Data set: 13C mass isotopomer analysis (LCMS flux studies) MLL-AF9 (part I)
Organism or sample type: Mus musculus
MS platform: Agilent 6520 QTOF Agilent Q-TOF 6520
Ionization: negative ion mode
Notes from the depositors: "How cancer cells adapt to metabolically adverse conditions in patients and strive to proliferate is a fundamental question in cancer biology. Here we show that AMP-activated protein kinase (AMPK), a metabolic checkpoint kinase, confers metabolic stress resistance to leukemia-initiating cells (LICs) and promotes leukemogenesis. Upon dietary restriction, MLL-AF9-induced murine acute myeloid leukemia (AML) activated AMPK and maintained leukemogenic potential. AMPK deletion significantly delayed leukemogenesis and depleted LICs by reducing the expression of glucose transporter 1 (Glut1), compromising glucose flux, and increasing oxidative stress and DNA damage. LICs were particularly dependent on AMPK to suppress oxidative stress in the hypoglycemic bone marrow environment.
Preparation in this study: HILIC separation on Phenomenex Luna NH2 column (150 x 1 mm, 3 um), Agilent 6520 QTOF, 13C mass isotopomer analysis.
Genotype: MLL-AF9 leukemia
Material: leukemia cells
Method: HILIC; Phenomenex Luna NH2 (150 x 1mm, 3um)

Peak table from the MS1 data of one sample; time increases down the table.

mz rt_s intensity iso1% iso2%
277.216 197 1.4e3 - -
467.319 198 4.5e3 38 -
121.029 198 2.6e3 - -
744.511 198 2.2e3 - -
289.063 198 1.9e3 - -
775.531 198 1.5e3 - -
236.095 198 1.4e3 - -
735.523 199 4.5e3 - -
260.247 199 3.6e3 - -
386.272 199 3.1e3 - -
279.159 199 3.1e3 - -
661.400 199 2.2e3 57 -
181.057 199 2.1e3 - -
776.546 199 1.9e3 - -
262.254 199 1.8e3 - -
466.154 199 1.7e3 - -
337.233 199 1.5e3 - -
321.074 199 1.4e3 - -
278.054 200 4.5e3 - -
263.259 200 3.6e3 29 -
474.385 200 2.3e3 - -
703.537 200 2.0e3 - -
419.323 200 2.0e3 - -
414.304 200 1.5e3 - -
195.137 200 1.5e3 - -
427.323 200 1.5e3 - -
450.341 201 5.0e3 - -
239.128 201 4.2e3 22 -
477.254 201 2.4e3 - -
305.175 201 2.3e3 - -
367.346 201 1.6e3 - -
490.320 202 2.1e3 - -
758.520 202 1.9e3 - -
281.047 202 1.6e3 - -
258.064 203 3.3e3 - -
291.158 203 3.1e3 - -
834.588 203 2.0e3 - -
659.557 204 5.0e3 - -
737.515 204 3.4e3 - -
441.275 204 3.0e3 31 -
167.037 204 2.6e3 - -
403.313 204 2.6e3 28 -
733.535 204 2.6e3 - -
888.535 204 1.3e3 - -
242.077 205 3.3e3 - -
782.532 205 2.5e3 65 -
557.285 205 1.9e3 - -
718.487 205 1.6e3 - -
409.373 205 1.3e3 - -
463.338 205 1.3e3 - -
134.047 206 2.4e3 - -
447.131 206 2.2e3 - -
215.032 207 2.3e3 - -
513.309 207 1.7e3 - -
369.240 207 1.6e3 - -
260.068 207 1.5e3 - -
233.220 207 1.4e3 - -
736.511 208 5.5e3 - -
838.547 208 2.9e3 - -
218.044 208 2.8e3 - -
760.534 208 2.1e3 - -
231.214 208 2.0e3 - -
716.503 208 1.8e3 - -
256.058 209 4.6e3 - -
733.523 209 2.9e3 - -
449.221 209 2.4e3 - -
670.603 209 2.1e3 - -
289.057 209 1.9e3 - -
845.629 209 1.7e3 - -
794.545 209 1.7e3 - -
235.183 209 1.6e3 - -
717.490 209 1.3e3 - -
732.517 210 3.3e3 - -
579.078 210 1.8e3 50 63
199.133 210 1.8e3 - -
531.276 210 1.6e3 - -
662.481 210 1.6e3 56 -
768.544 211 3.2e3 - -
413.247 211 2.3e3 - -
710.529 211 1.6e3 - -
730.535 211 1.6e3 - -
261.058 211 1.6e3 - -
689.494 211 1.6e3 - -
829.285 211 1.4e3 - -
218.042 212 3.9e3 - -
759.531 212 3.5e3 - -
193.054 212 3.3e3 - -
742.511 212 3.2e3 - -
225.185 212 2.8e3 - -
800.530 212 1.2e3 - -
888.552 212 1.2e3 - -
659.569 213 5.1e3 - -
507.272 213 4.1e3 34 -
245.042 213 1.9e3 - -
401.048 213 1.2e3 - -
340.329 214 2.2e3 - -
407.159 214 1.6e3 - -
661.553 215 1.4e3 - -
742.504 216 3.8e3 - -
744.508 216 2.1e3 - -
688.607 216 1.7e3 - -
776.533 217 1.8e3 - -
849.629 217 1.6e3 - -
815.517 217 1.5e3 - -
299.257 218 4.6e3 27 -
798.522 218 2.9e3 - -
724.503 218 1.3e3 - -
838.556 219 3.2e3 - -
269.213 219 2.3e3 - -
335.233 219 1.3e3 - -
688.491 220 3.2e3 59 -
481.257 220 3.1e3 - -
295.154 220 1.4e3 - -
693.472 221 1.9e3 42 35
840.537 221 1.6e3 - -
220.041 221 1.4e3 - -
723.506 222 2.3e3 50 56
866.536 222 1.7e3 - -
715.494 223 2.5e3 - -
309.171 224 5.6e3 29 25
768.523 224 3.5e3 - -
758.533 224 3.1e3 - -
722.502 224 2.1e3 - -
780.525 225 3.8e3 - -
688.616 225 1.2e3 - -
395.093 225 1.2e3 - -
864.544 226 2.4e3 - -
244.160 226 1.9e3 - -
335.228 226 1.7e3 - -
257.173 226 1.6e3 - -
817.529 226 1.5e3 - -
325.183 226 1.3e3 - -
721.497 227 4.2e3 - -
806.542 227 2.7e3 52 -
345.119 227 2.0e3 - -
365.250 227 1.7e3 - -
445.130 228 2.0e3 - -
814.525 230 4.7e3 53 -
715.501 230 1.8e3 - -
701.538 230 1.8e3 - -
839.556 230 1.7e3 - -
778.550 230 1.4e3 - -
743.513 230 1.3e3 - -
465.348 230 1.3e3 - -
781.531 231 2.2e3 - -
875.528 231 1.4e3 - -
329.151 232 3.9e3 25 39
212.084 232 1.4e3 - -
899.528 232 1.3e3 73 -
321.076 233 2.2e3 - -
133.990 233 2.1e3 - -
777.544 233 1.8e3 - -
865.541 233 1.7e3 - -
793.530 233 1.3e3 - -
221.153 234 2.9e3 - -
901.544 234 2.7e3 - -
168.065 234 2.4e3 - -
312.158 234 1.5e3 - -
461.364 234 1.4e3 - -
842.552 234 1.4e3 - -
779.546 234 1.3e3 - -
294.178 235 3.8e3 - -
151.038 235 1.4e3 - -
267.160 237 4.3e3 26 -
236.104 237 2.4e3 - -
220.145 237 1.9e3 - -
271.152 237 1.7e3 - -
185.153 238 5.2e3 - -
136.015 238 2.0e3 - -
797.539 238 1.7e3 - -
798.531 238 1.6e3 - -
878.548 238 1.3e3 - -
467.169 239 2.6e3 - -
799.546 240 2.5e3 - -
223.168 240 1.5e3 - -
236.172 240 1.3e3 - -
393.368 241 1.5e3 - -
151.040 241 1.5e3 - -
235.176 242 4.9e3 - -
271.226 242 4.8e3 - -
389.299 242 2.7e3 31 -
365.116 242 2.5e3 31 -
902.546 242 1.6e3 - -
701.558 242 1.5e3 - -
284.267 243 1.3e3 - -
323.071 243 1.2e3 - -
313.176 244 1.9e3 - -
515.149 244 1.8e3 42 -
313.233 244 1.8e3 - -
311.218 244 1.6e3 - -
445.132 245 2.0e3 - -
235.180 246 4.7e3 - -
345.098 247 2.9e3 - -
690.638 247 2.9e3 - -
187.131 247 1.9e3 - -
793.520 247 1.8e3 - -
403.330 247 1.6e3 - -
708.643 247 1.5e3 56 -
674.513 247 1.3e3 - -
386.820 247 1.2e3 - -
791.521 248 3.5e3 - -
660.564 248 2.9e3 - -
463.351 248 2.7e3 34 -
253.144 248 2.5e3 - -
289.059 248 2.4e3 - -
138.019 248 2.0e3 - -
851.531 248 1.5e3 - -
855.507 248 1.4e3 - -
742.526 248 1.3e3 - -
794.309 248 1.2e3 - -
877.543 249 2.4e3 - -
487.398 249 1.8e3 - -
275.053 249 1.7e3 - -
842.539 249 1.7e3 - -
581.072 249 1.7e3 - -
408.157 249 1.5e3 - -
864.562 249 1.5e3 - -
480.175 250 2.2e3 - -
275.058 250 1.6e3 - -
515.277 251 1.3e3 - -
807.506 251 1.3e3 - -
793.307 252 2.2e3 - -
321.072 252 1.6e3 - -
211.078 253 2.0e3 - -
172.141 253 1.6e3 - -
702.553 253 1.4e3 - -
669.595 253 1.3e3 - -
389.302 254 3.1e3 - -
692.647 254 1.6e3 - -
853.277 254 1.3e3 - -
359.116 255 4.6e3 - -
173.117 255 3.8e3 - -
325.184 255 2.1e3 - -
272.103 255 1.7e3 - -
627.499 255 1.5e3 - -
243.193 256 1.8e3 - -
124.990 256 1.5e3 - -
272.099 256 1.4e3 - -
707.635 256 1.3e3 - -
806.502 257 2.0e3 - -
221.081 257 1.8e3 - -
659.198 258 3.7e3 - -
326.032 258 1.3e3 - -
805.487 259 3.8e3 - -
691.637 259 1.7e3 - -
621.289 259 1.7e3 48 -
223.028 259 1.6e3 - -
543.102 259 1.5e3 - -
213.146 259 1.4e3 - -
257.210 259 1.3e3 - -
818.602 259 1.3e3 - -
345.094 260 3.3e3 - -
543.099 260 2.2e3 - -
701.555 260 1.3e3 - -
166.029 261 3.8e3 - -
879.559 261 3.0e3 64 -
660.200 261 2.2e3 - -
351.220 261 1.3e3 - -
659.551 262 5.2e3 - -
706.633 262 2.5e3 - -
243.196 262 2.4e3 - -
171.011 262 1.3e3 - -
207.068 263 4.7e3 - -
903.559 263 3.0e3 - -
779.481 263 1.4e3 - -
553.192 263 1.4e3 49 -
680.614 264 2.0e3 - -
227.196 264 1.3e3 - -
661.199 264 1.3e3 - -
526.144 265 3.9e3 - -
369.220 265 1.6e3 - -
719.215 266 2.0e3 62 41
904.563 266 1.9e3 - -
325.184 266 1.8e3 - -
371.066 267 4.1e3 - -
211.084 267 2.5e3 - -
882.529 267 2.0e3 - -
213.147 267 1.4e3 - -
687.570 267 1.3e3 - -
794.309 268 1.4e3 - -
93.034 268 1.3e3 - -
74.007 269 4.0e3 - -
792.520 269 3.8e3 - -
286.100 269 2.6e3 - -
311.163 269 2.3e3 - -
208.014 269 1.8e3 - -
563.287 269 1.2e3 - -
881.524 270 3.9e3 - -
467.155 270 3.8e3 - -
601.232 270 3.6e3 - -
171.059 270 2.5e3 - -
527.143 270 1.9e3 - -
391.048 270 1.7e3 - -
360.120 270 1.5e3 - -
117.034 271 2.1e3 - -
908.539 271 1.6e3 - -
831.507 271 1.4e3 - -
667.187 272 2.0e3 50 -
275.052 272 1.5e3 - -
391.052 272 1.5e3 - -
760.533 272 1.4e3 - -
853.274 272 1.3e3 - -
479.173 273 5.9e3 - -
794.538 273 1.4e3 - -
468.158 273 1.3e3 - -
211.092 274 4.3e3 - -
907.537 274 2.8e3 - -
287.099 274 1.3e3 - -
133.991 275 5.4e3 - -
882.524 275 2.0e3 - -
539.141 275 1.8e3 - -
243.183 276 1.7e3 - -
336.092 276 1.5e3 - -
467.160 277 3.6e3 - -
905.572 277 1.5e3 60 -
481.172 277 1.4e3 - -
211.094 278 5.1e3 - -
740.517 278 4.5e3 - -
159.102 278 2.3e3 - -
701.584 278 1.3e3 - -
602.234 278 1.3e3 - -
277.155 279 2.1e3 - -
345.096 280 3.2e3 - -
201.113 280 1.3e3 - -
501.414 281 2.6e3 - -
171.100 281 2.1e3 - -
825.557 282 1.6e3 - -
167.106 282 1.3e3 - -
433.262 282 1.2e3 - -
716.440 283 2.7e3 - -
329.189 283 2.0e3 - -
493.340 283 1.7e3 - -
546.453 283 1.5e3 50 56
680.612 283 1.4e3 - -
544.448 284 2.3e3 - -
147.044 285 4.0e3 - -
492.341 285 3.2e3 - -
848.651 285 1.5e3 - -
275.053 285 1.4e3 - -
287.097 285 1.3e3 - -
360.118 286 1.6e3 - -
687.555 287 2.4e3 - -
130.079 287 2.4e3 - -
478.371 287 1.7e3 - -
272.105 287 1.3e3 - -
527.315 288 1.7e3 49 -
239.070 288 1.4e3 - -
764.520 289 3.8e3 - -
329.192 289 2.0e3 - -
825.564 289 1.6e3 - -
396.086 290 2.3e3 - -
621.298 291 1.5e3 - -
281.247 291 1.3e3 - -
307.112 291 1.3e3 - -
780.523 291 1.2e3 - -
145.085 292 4.3e3 - -
546.127 292 3.7e3 41 25
129.090 292 2.7e3 - -
819.527 292 1.4e3 - -
61.988 294 4.1e3 - -
819.538 294 1.4e3 - -
756.544 296 2.1e3 - -
722.194 296 1.5e3 48 -
887.552 296 1.5e3 34 31
469.150 297 1.8e3 - -
663.312 297 1.2e3 - -
619.287 298 4.3e3 39 -
760.549 299 2.0e3 - -
724.505 299 1.9e3 - -
710.610 299 1.7e3 - -
702.541 299 1.3e3 - -
886.558 300 3.7e3 - -
128.034 300 1.4e3 - -
468.150 301 4.3e3 - -
764.536 301 3.8e3 - -
752.532 302 5.4e3 71 -
810.511 302 2.1e3 - -
662.227 303 3.3e3 - -
757.549 303 1.9e3 - -
595.286 303 1.6e3 - -
751.532 304 5.7e3 - -
721.500 304 3.3e3 49 35
755.541 304 2.6e3 - -
839.542 304 1.8e3 - -
345.094 304 1.6e3 - -
377.082 304 1.4e3 - -
583.324 305 1.7e3 - -
824.569 306 2.9e3 56 -
811.503 306 2.0e3 58 -
663.229 306 1.6e3 - -
815.543 306 1.2e3 - -
764.547 307 3.9e3 - -
585.335 307 2.8e3 - -
754.536 307 2.8e3 - -
711.621 307 1.8e3 - -
780.534 307 1.7e3 77 52
693.614 307 1.5e3 - -
686.476 308 3.8e3 - -
598.305 308 3.2e3 - -
130.066 308 2.2e3 - -
